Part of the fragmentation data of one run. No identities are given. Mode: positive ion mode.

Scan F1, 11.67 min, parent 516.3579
ProductMz	intensity (%)
121.0960	41
155.9613	39
158.9638	35
176.0982	47
177.0677	37
184.8858	39
197.0469	35
252.8898	43
253.1396	35
256.2582	38
259.1367	50
260.1617	36
268.0670	34
269.1258	38
284.2727	38
301.0092	36
302.8157	38
312.9237	36
336.8188	29
337.8594	30
356.6729	31
358.1912	32
378.0959	30
469.3465	33
470.3030	43
471.4318	36
513.4023	32
516.3577	100

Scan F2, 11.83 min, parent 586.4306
ProductMz	intensity (%)
142.1257	11
199.1186	12
201.1604	12
226.1027	11
254.2459	11
283.1924	11
306.1191	11
310.3281	12
314.1852	10
324.2075	14
326.3048	11
343.2311	10
362.1857	45
391.3144	13
407.2223	12
418.2477	27
419.2541	11
473.3438	11
474.3086	100
474.3568	13
475.3075	25
476.3110	12
477.3094	12
530.3714	25
533.6835	13
549.6029	13
584.6453	13
586.4355	13

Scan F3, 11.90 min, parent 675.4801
ProductMz	intensity (%)
87.0427	25
107.9713	40
117.0953	40
132.0988	33
147.8266	25
177.1112	33
235.1777	31
288.1928	30
304.8414	32
312.1667	26
323.2412	33
324.9033	27
331.2079	29
337.8544	31
350.2172	32
373.0095	30
497.2865	26
505.4321	36
530.3850	27
531.3835	26
540.2877	27
563.3486	39
632.4161	27
635.4067	26
671.4779	29
672.6838	28
673.5417	49
675.4731	100

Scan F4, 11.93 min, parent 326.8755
ProductMz	intensity (%)
91.0545	85
107.0658	38
132.0869	77
134.0153	57
179.1745	74
186.2195	69
199.1400	50
202.2067	68
209.2636	39
211.0937	50
211.9987	81
213.0101	43
215.1333	100
225.1134	88
244.0880	85
257.1313	82
270.9622	58
281.1513	68
283.1472	65
324.3321	45
324.8765	49
325.1453	51
325.3680	55

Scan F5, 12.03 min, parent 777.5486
ProductMz	intensity (%)
116.0596	10
133.0853	10
170.9665	10
177.1135	11
242.9255	10
267.0859	21
315.1834	10
341.1501	11
357.1403	12
359.1417	13
370.9536	11
371.1528	12
409.0184	10
454.9769	10
484.2593	11
513.3681	10
536.9418	13
549.3673	10
553.3209	10
575.5076	10
591.4592	13
605.3940	15
624.4637	10
697.7846	10
715.5321	10
717.5248	10
775.5350	32
777.5463	100

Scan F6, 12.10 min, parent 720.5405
ProductMz	intensity (%)
117.0942	12
157.1237	10
158.1120	14
223.1619	9
226.9514	14
234.1450	10
242.2816	9
244.7509	9
272.1950	9
318.2296	11
360.2126	9
390.2607	9
392.2740	9
436.2698	10
450.2910	9
451.0126	9
497.2830	17
525.8696	9
531.8365	9
548.4064	10
585.4076	10
603.4125	10
608.4162	11
610.4551	9
637.5121	9
660.5279	11
717.4064	9
720.5438	100

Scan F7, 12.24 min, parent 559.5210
ProductMz	intensity (%)
82.9433	16
86.0958	19
90.9736	14
107.9651	26
119.0863	14
161.0255	16
179.1279	17
195.0668	14
196.1790	17
198.9508	17
218.9215	16
226.9536	29
267.8676	16
273.0723	15
275.1425	15
333.2123	15
457.2812	22
458.2836	16
473.9312	15
475.6508	14
490.9596	14
514.8170	15
515.3158	36
554.3618	18
556.9672	18
557.4439	28
557.4952	27
559.5187	100

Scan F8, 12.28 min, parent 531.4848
ProductMz	intensity (%)
90.9766	12
135.0004	17
158.9666	19
162.0559	9
163.0063	11
165.0584	11
176.0653	11
184.8901	9
190.0430	10
192.9204	12
210.1166	13
241.0456	9
243.9338	9
259.1286	9
271.1466	9
280.0103	9
298.2135	10
370.2461	9
373.1896	10
377.8045	10
392.2089	9
464.1825	9
465.2539	11
485.3037	9
486.3046	9
494.9968	9
529.4126	9
531.4860	100

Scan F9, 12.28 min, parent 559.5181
ProductMz	intensity (%)
90.9810	19
107.0848	12
109.0999	15
120.9830	15
144.0752	17
193.9295	15
200.9488	15
216.9251	21
220.9758	18
229.1439	14
256.1261	14
279.2292	14
283.2932	15
285.9796	15
290.9665	13
357.1444	17
359.2438	13
372.1671	14
375.2085	19
382.1445	14
480.1212	13
487.2871	14
488.4023	15
515.3125	20
516.3005	17
519.2585	16
557.4303	48
559.5138	100

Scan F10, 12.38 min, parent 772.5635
ProductMz	intensity (%)
87.0477	14
162.0500	13
184.9817	11
194.1251	12
202.1981	13
205.0490	11
226.9570	14
255.1522	13
310.9263	12
322.2052	12
335.2484	21
349.2448	12
354.1958	11
355.0793	11
362.9288	12
389.0597	11
389.3068	14
391.2810	34
441.9544	12
443.2718	11
505.8497	11
520.0130	13
611.4301	12
624.3867	12
661.4409	14
752.4431	11
769.6690	14
772.5687	100

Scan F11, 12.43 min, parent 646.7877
ProductMz	intensity (%)
117.0930	78
117.1111	48
157.1030	52
175.1284	63
186.1248	100
215.1423	58
226.9589	50
228.1453	50
229.1462	49
233.1721	45
247.1915	50
248.1614	75
253.1877	42
267.2124	57
273.1928	44
276.1508	43
301.2170	45
305.8650	47
359.2050	42
385.0947	48
483.3966	50
496.3186	43
505.3407	45
514.3810	47
533.3216	48
537.0559	57
584.6176	43
645.2132	49

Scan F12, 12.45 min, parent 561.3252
ProductMz	intensity (%)
158.9679	15
162.0607	13
172.0389	12
176.0646	15
216.9161	13
223.1319	12
226.9535	13
230.0381	15
231.0704	13
232.8719	12
256.9088	14
294.1758	12
370.0005	12
374.1764	13
375.1076	12
422.6545	14
427.2319	13
454.7814	12
457.2691	12
503.3546	14
513.2460	13
515.3250	13
515.4371	17
518.5197	14
529.8342	14
559.3749	23
559.5250	53
561.3247	100

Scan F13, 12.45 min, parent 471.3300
ProductMz	intensity (%)
140.9684	9
162.0482	14
172.1224	13
173.1148	9
176.0643	12
181.9530	11
184.9066	11
196.9193	11
200.8695	14
210.0551	13
212.2366	10
226.1202	12
229.7969	9
231.7932	10
250.1416	13
260.0826	11
266.9333	11
283.2558	9
340.3536	11
371.1716	12
400.2368	15
429.3259	9
437.2709	11
439.3143	10
469.2950	9
469.3324	14
469.3876	10
471.3283	100

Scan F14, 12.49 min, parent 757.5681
ProductMz	intensity (%)
99.0909	10
132.1072	15
149.0511	19
200.1206	11
207.1293	10
209.0736	10
360.1692	11
389.2634	12
397.8685	10
421.8849	11
424.2893	10
429.0896	11
429.2378	10
453.9196	10
468.2963	10
474.2993	11
488.9049	11
494.9365	10
515.4230	13
611.8427	11
613.6191	14
618.8698	10
646.4455	14
707.4559	11
733.5157	11
754.5378	10
755.5377	13
757.5715	100

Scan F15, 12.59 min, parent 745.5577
ProductMz	intensity (%)
80.9453	9
81.0312	8
99.0831	11
159.0628	9
176.0681	8
181.0876	9
181.9473	10
205.8669	9
222.1407	9
226.9596	11
233.1749	8
284.2095	9
298.1436	8
312.9630	9
343.1590	8
351.2243	9
368.8955	8
415.2603	11
503.3624	10
508.9305	8
538.9689	11
634.4417	16
689.5075	8
704.9952	9
705.6393	9
735.0683	10
743.7225	9
745.5560	100

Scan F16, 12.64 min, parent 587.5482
ProductMz	intensity (%)
107.0824	16
107.9667	15
115.0784	14
131.0837	15
139.0746	15
158.9827	13
170.9583	12
175.0319	15
176.0683	26
184.8882	12
191.0248	13
199.1393	13
226.9506	17
230.9885	14
243.9292	15
252.2744	13
265.1011	14
283.2621	15
292.2250	12
300.9859	13
309.2571	15
315.1863	12
320.2854	13
523.1876	13
584.3724	13
585.4502	29
585.4998	12
587.5468	100

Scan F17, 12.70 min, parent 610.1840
ProductMz	intensity (%)
149.0451	29
167.0556	10
207.0313	7
221.0861	21
222.0829	7
223.0809	8
239.0951	43
266.9980	12
268.0054	8
281.0500	23
282.0508	15
285.0095	42
286.0136	12
299.0603	40
300.0601	14
304.0147	11
344.9671	13
355.0688	100
356.0702	25
357.0662	18
358.0734	8
374.0902	6
400.9825	22
401.9844	18
415.0334	21
418.9925	24
419.9920	8
420.9878	7

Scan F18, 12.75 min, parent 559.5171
ProductMz	intensity (%)
90.9731	17
165.0145	22
176.0615	16
177.1105	18
180.8952	16
185.9810	21
216.9232	18
226.9538	15
242.2903	14
257.0933	20
287.1431	20
310.8357	17
321.9383	19
363.0810	15
368.9836	18
375.0609	16
427.3464	17
448.2631	15
457.2813	17
468.5341	18
478.2789	22
515.3206	29
516.3270	17
537.3691	17
557.3580	16
557.4396	42
557.5367	15
559.5107	100

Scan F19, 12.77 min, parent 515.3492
ProductMz	intensity (%)
88.9968	12
90.9748	22
103.0621	14
106.9651	13
107.9667	12
128.1460	12
151.0653	13
158.9576	21
176.0666	24
184.8981	13
194.0119	12
206.0268	11
213.7652	12
221.1405	14
256.9976	12
259.1820	11
283.2638	19
307.2152	14
327.1812	11
381.9566	11
404.9668	12
451.2054	12
466.0457	12
469.3161	12
473.2575	12
512.3718	21
513.4186	28
515.3561	100

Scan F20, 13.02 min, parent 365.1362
ProductMz	intensity (%)
90.9753	80
158.9601	64
162.0507	48
177.1586	36
226.9553	58
235.1499	44
283.0789	70
283.1357	65
305.1915	62
319.1878	54
324.3144	60
335.2171	100
349.3466	64
352.3889	49

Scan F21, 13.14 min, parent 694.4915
ProductMz	intensity (%)
87.0456	15
144.9128	14
148.9343	17
190.9195	14
218.9223	15
226.9523	25
240.2357	14
286.9025	25
354.9022	14
436.7654	15
495.2594	61
515.0910	15
549.8109	15
551.3300	87
551.3846	19
551.4999	24
552.3214	42
552.3755	20
554.3416	14
563.3787	15
605.5096	14
607.3857	61
608.3917	25
640.1301	16
657.8853	15
663.4504	100
664.4694	14
691.4444	17

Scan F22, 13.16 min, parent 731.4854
ProductMz	intensity (%)
101.0595	3
218.9251	4
226.9499	5
230.9845	3
237.1064	3
320.8712	3
321.1954	3
362.9165	4
378.3040	3
426.1331	3
455.2623	3
464.8859	3
495.3071	4
503.3518	3
505.3161	4
534.4951	3
608.1445	3
628.9684	3
685.4230	13
686.4344	100
686.5493	6
687.4365	86
687.6758	3
688.4410	19
704.4653	3
705.4490	3
717.2330	3
728.4460	3

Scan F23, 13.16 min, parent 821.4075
ProductMz	intensity (%)
65.9888	12
97.0727	11
156.1352	18
157.1725	11
158.0913	26
158.1309	12
158.1559	11
158.1884	19
160.0853	10
163.0979	12
184.8839	14
216.9235	11
226.9535	11
243.9424	20
260.9474	10
354.0116	12
379.1049	10
396.2793	13
434.3220	13
461.2583	10
481.1984	10
490.5977	10
537.3438	11
685.4285	100
686.4307	58
750.9860	10
752.5176	12
786.4959	11

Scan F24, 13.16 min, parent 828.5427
ProductMz	intensity (%)
120.0960	8
124.0874	14
125.0921	8
139.8416	7
144.0884	9
149.0848	7
158.1134	7
162.1055	7
163.1029	13
165.0878	8
165.1133	35
165.1440	10
166.0978	100
167.0972	30
217.9555	8
226.9499	10
227.9701	8
243.9475	7
269.9968	7
313.1378	8
362.9208	8
420.8824	8
437.0731	7
463.2757	7
559.9115	8
686.4330	10
687.4162	7
763.5071	9

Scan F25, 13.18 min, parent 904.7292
ProductMz	intensity (%)
120.8840	5
124.0881	8
176.0641	5
216.9214	7
226.9514	13
241.1764	6
242.2838	100
243.2879	31
243.9408	5
244.1665	13
244.2413	5
246.2387	6
294.9324	7
362.9272	10
430.9085	6
498.7032	5
498.9055	5
551.3405	8
552.3126	5
607.3924	17
608.3958	11
663.4490	19
664.4503	21
665.4642	5
685.4293	7
686.4253	5
846.4725	5
904.7374	8

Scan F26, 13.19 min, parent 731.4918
ProductMz	intensity (%)
107.9686	5
109.1056	5
158.9631	12
172.9731	6
184.1014	6
226.9496	16
226.9903	7
282.9406	6
310.8352	5
320.8717	6
321.8736	10
362.9263	10
375.7691	7
378.3554	5
388.8546	6
392.8805	7
456.7366	7
462.8749	5
591.5295	7
644.7577	5
684.7521	6
685.4330	7
686.4349	100
687.4415	77
687.5198	5
687.5972	6
688.4359	23
728.9847	11

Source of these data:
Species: Pseudomonas aeruginosa
Instrument: maXis
Preparation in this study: Isolates grown on Todd Hewitt agar plates, extracted and analyzed by LC-MS on a maXis qTOF.
Study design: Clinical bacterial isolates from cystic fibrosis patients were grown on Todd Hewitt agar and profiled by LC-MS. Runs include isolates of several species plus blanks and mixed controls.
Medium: Todd Hewitt agar
Material: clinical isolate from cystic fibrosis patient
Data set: CF Strains Todd Hewitt Agar
